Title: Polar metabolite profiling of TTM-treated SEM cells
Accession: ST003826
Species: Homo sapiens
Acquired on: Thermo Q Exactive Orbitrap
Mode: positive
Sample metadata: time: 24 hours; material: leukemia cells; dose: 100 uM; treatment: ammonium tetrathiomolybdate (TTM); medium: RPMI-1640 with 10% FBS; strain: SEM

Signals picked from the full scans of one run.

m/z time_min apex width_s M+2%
334.114 8.12 1.3e6 57 -
303.119 8.12 1.2e6 22 -
308.098 8.12 1.0e6 31 -
235.093 8.12 1.0e6 33 -
289.104 8.12 9.3e5 29 -
212.096 8.14 1.7e7 139 -
314.054 8.14 7.5e6 5 -
298.095 8.14 5.8e6 17 -
232.082 8.14 3.7e6 34 -
332.065 8.14 3.5e6 5 -
172.061 8.14 2.4e6 33 -
143.046 8.14 2.4e6 11 -
273.109 8.14 2.1e6 22 -
297.098 8.14 1.5e6 15 -
297.028 8.14 1.4e6 5 -
342.050 8.14 1.4e6 6 -
302.088 8.14 1.3e6 30 -
326.089 8.14 1.2e6 23 -
320.098 8.16 9.8e6 15 3
209.085 8.16 1.3e6 30 -
191.067 8.18 3.4e6 21 -
190.072 8.20 1.1e7 30 -
156.030 8.20 5.9e6 22 -
214.072 8.20 5.4e6 34 -
234.098 8.22 8.0e6 34 -
158.093 8.22 1.0e6 26 -
303.050 8.24 2.2e6 25 -
276.108 8.24 1.9e6 33 -
257.114 8.27 1.7e6 15 -
257.066 8.27 1.4e6 16 -
212.056 8.29 6.9e6 14 -
264.108 8.29 4.3e6 39 -
223.093 8.29 2.4e6 17 -
294.119 8.29 1.8e6 38 -
713.069 8.31 2.8e6 8 -
252.145 8.31 2.6e6 14 14
206.103 8.31 1.8e6 20 -
102.128 8.31 1.6e6 447 -
709.075 8.31 1.1e6 8 -
715.066 8.33 2.3e6 8 -
711.072 8.33 2.0e6 9 -
338.051 8.33 1.6e6 8 -
340.048 8.33 1.2e6 7 -
717.063 8.33 1.2e6 8 -
259.093 8.33 1.2e6 34 -
230.066 8.33 1.1e6 32 -
117.114 8.33 9.8e5 21 -
219.098 8.37 6.6e7 14 1
183.077 8.37 1.6e6 16 -
208.082 8.39 1.3e7 33 -
238.093 8.39 1.1e7 32 -
220.082 8.39 5.9e6 46 -
192.087 8.39 3.0e6 47 -
304.103 8.39 2.1e6 47 -
274.093 8.39 2.1e6 33 -
256.082 8.41 3.4e6 16 -
122.097 8.41 2.5e6 421 -
287.088 8.43 9.6e5 24 -
260.088 8.45 1.3e6 15 -
266.088 8.50 1.8e6 29 -
441.164 8.64 2.1e7 14 3
233.077 8.64 8.1e6 16 -
125.076 8.64 4.5e6 15 -
215.067 8.64 2.0e6 16 -
288.108 8.64 1.0e6 53 -
258.111 8.66 2.1e8 14 1
132.066 8.66 4.7e7 13 1
132.077 8.66 1.5e7 14 -
390.061 8.66 4.2e6 18 -
200.056 8.66 2.2e6 14 -
86.060 8.66 2.1e6 13 -
104.107 8.66 1.7e6 14 -
184.074 8.66 1.2e6 15 -
352.125 8.66 1.1e6 59 -
114.055 8.68 1.6e6 14 -
358.116 8.70 2.1e6 11 -
333.087 8.72 4.3e7 36 1
222.098 8.72 1.4e7 17 1
336.091 8.72 4.6e6 36 7
178.072 8.72 3.7e6 24 -
277.103 8.72 1.9e6 20 -
242.066 8.72 1.7e6 16 -
363.071 8.72 1.6e6 13 -
250.093 8.75 5.4e6 32 -
282.119 8.75 4.7e6 28 -
408.115 8.75 2.1e6 23 -
94.062 8.75 1.5e6 13 -
350.109 8.75 1.5e6 33 -
268.103 8.77 9.5e6 23 -
90.055 8.77 4.8e6 14 -
247.093 8.77 3.9e6 18 -
218.114 8.77 2.5e6 29 -
173.056 8.81 2.3e6 15 -
148.061 8.81 9.6e5 13 -
155.046 8.83 3.0e6 14 -
170.045 8.85 1.4e6 73 -
355.069 8.87 2.7e6 61 -
335.083 8.87 1.7e6 39 -
170.058 8.89 3.9e6 20 -
348.071 8.93 2.8e6 14 -
228.111 8.93 1.0e6 23 -
146.093 8.97 2.9e6 14 -
120.066 8.98 1.6e7 15 -
664.118 8.98 3.2e6 15 6
74.060 8.98 1.0e6 15 -
312.093 9.02 2.8e6 23 -
201.051 9.02 1.8e6 13 -
219.062 9.02 1.4e6 12 -
147.077 9.04 6.9e7 16 1
130.050 9.04 5.5e7 17 1
126.022 9.04 1.1e7 15 5
84.045 9.04 3.5e6 17 -
171.077 9.08 1.3e6 20 -
249.109 9.10 6.3e6 23 -
133.061 9.18 4.6e6 14 -
342.104 9.18 1.3e6 19 -
263.088 9.24 4.5e6 15 -
190.072 9.24 2.7e6 15 -
90.055 9.25 2.8e6 17 -
363.093 9.29 1.2e6 27 -
233.077 9.33 2.5e6 17 -
104.071 9.37 1.2e6 28 -
192.087 9.43 6.4e6 31 -
290.099 9.43 4.8e6 14 -
298.114 9.43 3.5e6 27 -
180.087 9.49 8.5e6 20 -
74.097 9.49 7.5e6 113 -
165.089 9.49 6.5e6 61 -
270.149 9.49 3.5e6 70 -
252.108 9.49 1.9e6 31 -
148.061 9.51 7.6e7 14 1
162.077 9.51 3.4e7 20 1
144.066 9.51 5.6e6 18 -
106.050 9.51 5.1e6 27 -
102.055 9.51 4.4e6 12 -
154.075 9.51 3.9e6 13 -
84.045 9.51 3.8e6 14 -
76.040 9.51 2.1e6 15 -
118.080 9.51 1.3e6 60 -
150.077 9.51 9.3e5 17 -
216.064 9.52 2.0e6 13 -
156.077 9.54 2.6e6 63 -
139.123 9.56 3.6e6 5 -
206.056 9.56 1.8e6 45 -
262.051 9.60 7.6e6 43 4
399.145 9.60 4.4e6 17 4
367.140 9.60 3.9e6 13 -
139.123 9.62 4.0e6 18 -
118.087 9.64 3.8e6 13 -
242.127 9.64 1.2e6 43 -
118.050 9.66 1.3e6 18 -
159.077 9.68 1.2e6 12 -
136.061 9.70 2.7e7 17 1
200.056 9.70 2.3e6 66 -
176.104 9.70 1.2e6 13 -
688.137 9.72 2.9e6 17 11
527.053 9.72 2.4e6 20 -
505.071 9.74 5.8e7 15 7
508.075 9.74 6.3e6 15 8
176.056 9.74 1.6e6 14 -
306.076 9.75 1.3e6 14 -
328.124 9.79 4.4e6 28 -
184.074 9.81 1.7e8 40 1
104.107 9.81 2.5e7 10 -
220.082 9.81 4.4e6 23 -
125.000 9.81 1.0e6 41 -
102.055 9.83 2.3e6 14 -
178.072 9.83 2.2e6 47 -
184.067 9.85 1.1e6 33 -
184.065 9.85 1.0e6 39 -
74.097 9.87 5.8e6 9 -
194.067 9.87 1.4e6 25 -
275.088 9.87 1.3e6 15 -
428.038 9.89 3.0e6 16 -
489.116 9.89 1.5e6 13 -
139.123 9.95 3.4e6 5 -
104.107 9.97 4.3e7 8 -
74.097 9.97 4.8e6 5 -
105.111 9.97 2.5e6 30 -
205.082 9.99 3.7e6 15 -
608.091 9.99 2.0e6 15 -
166.072 10.02 1.7e8 24 1
120.066 10.02 6.3e6 29 -
104.107 10.08 3.9e7 20 -
318.083 10.14 1.1e6 15 -
118.087 10.20 3.4e6 416 -
139.123 10.20 3.3e6 385 -
249.046 10.27 1.0e6 15 -
254.088 10.29 5.8e6 59 -
284.098 10.29 5.4e6 14 -
230.066 10.29 4.5e6 45 -
224.077 10.29 4.1e6 78 -
217.082 10.29 1.2e6 13 -
238.093 10.31 7.8e6 24 -
293.099 10.35 1.2e6 62 -
314.109 10.39 5.7e6 19 -
263.124 10.43 2.0e6 13 -
308.098 10.45 1.5e6 52 -
275.088 10.52 1.2e6 23 -
236.077 10.54 9.0e6 16 1
272.077 10.60 2.6e6 16 -
338.109 10.62 1.4e6 46 -
266.088 10.68 3.2e6 53 -
508.005 10.70 1.2e7 17 3
278.088 10.70 1.7e6 54 -
529.989 10.72 9.5e5 17 -
206.067 10.85 8.1e6 20 -
335.059 10.85 3.4e6 14 -
330.104 10.85 3.2e6 13 -
358.135 10.85 3.1e6 14 4
277.056 10.85 1.2e6 14 -
142.050 10.85 1.1e6 24 -
282.083 10.85 1.1e6 25 -
261.072 10.85 1.0e6 24 -
368.120 10.87 2.2e6 29 -
274.056 10.87 9.4e5 15 -
405.011 10.89 1.3e6 15 -
319.064 10.91 1.0e6 17 -
210.061 10.93 3.2e6 13 -
294.083 10.93 1.4e6 29 -
342.140 10.93 1.2e6 17 -
180.051 10.95 1.8e6 14 -
337.173 10.95 1.4e6 22 -
197.093 10.95 1.1e6 44 -
191.067 11.05 1.5e6 16 -
264.072 11.10 1.6e7 12 2
258.061 11.10 1.1e6 31 -
139.087 11.14 1.1e6 34 -
169.098 11.18 3.5e6 55 -
365.070 11.22 1.7e6 13 -
360.114 11.24 1.8e6 15 -
388.146 11.24 1.8e6 14 -
251.088 11.24 1.5e6 20 -
307.067 11.24 1.1e6 16 -
260.041 11.32 1.2e6 13 -
74.097 11.47 6.8e6 108 -
278.088 11.55 1.3e7 13 2
310.078 11.55 9.5e5 18 -
484.978 11.75 1.2e6 20 -
74.097 11.84 7.4e6 6 -
117.114 11.84 1.3e6 60 -
210.061 11.84 9.9e5 13 -
180.087 11.88 6.4e6 87 -
162.077 11.88 5.5e6 88 -
215.017 11.88 1.7e6 12 -
74.097 11.92 7.9e6 8 -
199.108 11.98 4.8e6 51 -
250.056 12.02 1.8e6 15 -
74.097 12.24 7.2e6 6 -
74.097 12.41 8.9e6 13 -
74.097 12.61 8.8e6 14 -
229.119 13.00 1.5e6 33 -
155.082 13.06 2.4e6 50 -
74.097 13.30 9.3e6 40 -
157.170 13.40 1.2e6 102 -
74.097 13.42 1.0e7 28 -
215.103 13.56 2.0e6 40 -
322.078 13.59 3.1e6 14 3
344.060 13.59 2.5e6 13 2
367.136 13.59 1.7e6 13 3
185.093 13.83 1.6e6 36 -
155.127 13.87 2.9e6 26 -
147.113 13.87 1.5e6 25 -
137.104 13.87 1.5e6 26 -
74.097 14.09 8.3e6 7 -
74.097 14.27 9.9e6 31 -
245.114 14.27 2.1e6 27 -
175.119 14.44 7.0e7 28 -
185.128 14.44 2.3e7 28 -
184.124 14.44 1.0e6 29 -
176.117 14.44 9.9e5 27 -
152.048 14.44 9.3e5 724 -
74.097 14.66 7.9e6 4 -
113.071 15.81 1.3e7 74 1
74.097 16.26 1.0e7 5 -
144.983 16.28 9.4e5 385 -
172.134 16.30 1.0e6 185 -
74.097 16.34 9.8e6 5 -
74.097 16.98 9.8e6 6 -
74.097 17.08 1.2e7 10 -
74.097 17.24 9.1e6 6 -
74.097 17.28 1.0e7 6 -
74.097 17.42 1.1e7 12 -
128.954 17.46 9.5e5 119 -
74.097 17.60 1.1e7 13 -
118.087 17.60 2.3e6 82 -
128.954 17.68 1.2e6 13 -
74.097 17.70 1.0e7 6 -
74.097 17.84 9.7e6 6 -
74.097 18.08 1.0e7 6 -
128.954 18.10 6.7e6 7 -
146.166 18.26 3.9e6 132 -
139.123 18.26 2.0e6 75 -
234.077 18.39 1.2e6 40 -
128.949 18.43 3.2e6 7 -
128.947 18.43 1.0e6 8 -
74.097 18.45 7.1e6 6 -
802.786 18.47 9.7e5 13 -
128.954 18.51 4.3e8 28 -
380.901 18.51 3.0e6 21 -
665.822 18.51 1.0e6 18 -
234.918 18.53 1.3e8 25 -
340.883 18.53 6.7e7 23 -
168.946 18.53 4.5e7 26 1
318.901 18.53 1.6e7 23 -
402.883 18.53 1.3e7 22 3
508.848 18.53 7.0e6 21 -
486.866 18.53 6.9e6 21 4
570.848 18.53 6.6e6 21 -
592.830 18.53 5.6e6 21 5
614.812 18.53 5.4e6 20 -
676.812 18.53 4.7e6 20 5
654.831 18.53 4.7e6 21 5
358.893 18.53 3.4e6 22 -
632.849 18.53 3.2e6 20 -
716.831 18.53 3.1e6 18 -
822.796 18.53 2.3e6 21 -
760.795 18.53 2.1e6 20 -
764.740 18.53 2.0e6 18 -
884.796 18.53 1.3e6 20 -
928.761 18.53 1.1e6 18 -
694.849 18.53 1.0e6 20 -
718.804 18.53 1.0e6 17 -
424.865 18.55 1.3e7 22 -
296.919 18.55 5.8e6 23 -
464.884 18.55 5.0e6 22 -
548.867 18.55 3.3e6 21 -
526.885 18.55 3.2e6 21 -
738.813 18.55 2.8e6 17 7
906.778 18.55 2.0e6 18 -
212.936 18.55 1.5e6 25 -
749.804 18.55 1.0e6 14 -
696.822 18.55 9.9e5 17 -
208.939 18.56 1.1e7 25 1
252.929 18.56 5.2e6 25 -
128.949 18.56 3.3e6 10 -
130.958 18.56 2.6e6 28 -
800.814 18.56 1.7e6 20 -
380.875 18.58 4.4e7 23 2
486.840 18.58 1.7e7 22 -
314.903 18.58 6.5e6 23 -
341.886 18.58 2.6e6 22 -
742.759 18.58 1.4e6 18 -
844.777 18.58 1.2e6 20 -
274.911 18.60 1.2e8 24 2
446.847 18.60 3.0e7 22 3
552.812 18.60 1.5e7 20 -
530.830 18.60 6.4e6 21 -
636.794 18.60 5.3e6 20 6
592.804 18.60 5.3e6 20 -
129.957 18.60 4.8e6 28 -
658.776 18.60 4.5e6 22 6
698.794 18.60 4.2e6 20 -
420.868 18.60 3.6e6 22 -
720.777 18.60 2.9e6 18 -
782.777 18.60 2.5e6 20 -
354.896 18.60 2.4e6 23 -
804.760 18.60 2.0e6 21 -
698.767 18.60 1.4e6 20 -
342.887 18.60 1.4e6 22 -
826.741 18.60 1.3e6 18 -
707.813 18.60 1.1e6 15 -
581.839 18.60 9.6e5 15 -
236.922 18.62 1.7e6 25 -
128.958 18.64 2.6e6 24 -
128.949 18.66 2.8e6 14 -
128.949 18.68 2.1e6 16 -
74.097 18.70 7.0e6 14 -
128.950 18.76 1.7e6 10 -
139.123 18.89 2.2e6 42 -
462.822 18.99 9.8e5 40 -
290.885 19.01 3.9e6 27 -
356.857 19.01 2.2e6 35 -
396.849 19.01 1.7e6 37 -
74.097 19.03 8.2e6 9 -
250.892 19.03 5.2e6 23 1
184.921 19.03 2.3e6 23 -
144.928 19.05 2.5e7 23 7
118.087 19.05 1.8e6 7 -
250.052 19.05 1.3e6 38 -
74.097 19.07 7.1e6 6 -
78.956 19.11 1.7e6 22 -
266.866 19.11 1.5e6 20 14
306.859 19.11 1.4e6 22 -
160.902 19.13 4.8e6 20 14
74.097 19.34 8.4e6 18 -
118.087 19.46 2.4e6 55 -
139.123 19.46 2.2e6 63 -
144.928 19.60 4.1e6 18 -
74.097 19.74 9.5e6 30 -
144.928 19.88 3.2e6 5 -
212.096 19.92 6.7e6 71 -
